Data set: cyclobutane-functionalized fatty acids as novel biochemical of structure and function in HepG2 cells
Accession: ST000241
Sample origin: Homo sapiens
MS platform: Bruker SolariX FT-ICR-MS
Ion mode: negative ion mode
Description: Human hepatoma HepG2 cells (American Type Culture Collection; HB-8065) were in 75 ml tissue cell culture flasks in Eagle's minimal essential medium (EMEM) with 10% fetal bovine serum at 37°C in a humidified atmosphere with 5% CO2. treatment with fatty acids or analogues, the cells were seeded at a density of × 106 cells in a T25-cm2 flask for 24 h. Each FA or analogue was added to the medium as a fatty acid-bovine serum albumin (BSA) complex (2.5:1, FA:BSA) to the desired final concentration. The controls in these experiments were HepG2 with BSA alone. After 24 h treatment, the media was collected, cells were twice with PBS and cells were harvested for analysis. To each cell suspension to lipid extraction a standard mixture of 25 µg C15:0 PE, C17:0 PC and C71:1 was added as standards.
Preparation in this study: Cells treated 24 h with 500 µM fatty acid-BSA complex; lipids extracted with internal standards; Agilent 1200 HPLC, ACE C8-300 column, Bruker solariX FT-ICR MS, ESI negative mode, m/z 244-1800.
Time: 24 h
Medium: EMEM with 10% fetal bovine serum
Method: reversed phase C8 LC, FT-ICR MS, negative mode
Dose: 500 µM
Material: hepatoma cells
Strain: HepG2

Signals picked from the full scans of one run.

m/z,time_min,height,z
890.691,27.25,1.1e5,-
197.973,27.25,8.5e4,-
700.513,27.25,7.9e4,-
1032.772,27.26,1.8e5,1
494.915,27.26,1.7e5,2
1723.248,27.26,1.7e5,-
1007.761,27.26,1.6e5,-
1034.787,27.26,1.3e5,-
853.556,27.26,1.2e5,-
494.892,27.26,9.9e4,2
818.570,27.28,1.3e5,-
738.490,27.28,1.1e5,-
990.836,27.29,1.4e5,-
1015.718,27.29,1.4e5,-
777.509,27.29,1.3e5,-
764.504,27.29,1.2e5,-
1017.730,27.29,1.1e5,-
507.923,27.29,1.0e5,2
726.527,27.29,1.0e5,-
752.518,27.31,1.3e5,-
888.607,27.34,1.6e5,-
848.579,27.34,1.5e5,-
807.574,27.34,1.2e5,-
864.678,27.37,1.4e5,-
749.566,27.37,1.1e5,-
953.693,27.37,8.0e4,-
701.497,27.38,7.5e4,-
927.678,27.40,8.6e4,-
508.931,27.40,7.1e4,-
223.036,27.41,6.9e4,-
804.541,27.43,1.6e5,-
1403.932,27.43,1.4e5,-
331.291,27.43,1.0e5,-
818.571,27.43,1.0e5,-
495.922,27.43,8.1e4,-
790.504,27.44,1.2e5,-
889.612,27.44,8.4e4,-
1008.774,27.46,1.7e5,-
1017.750,27.46,1.6e5,-
992.743,27.46,1.6e5,-
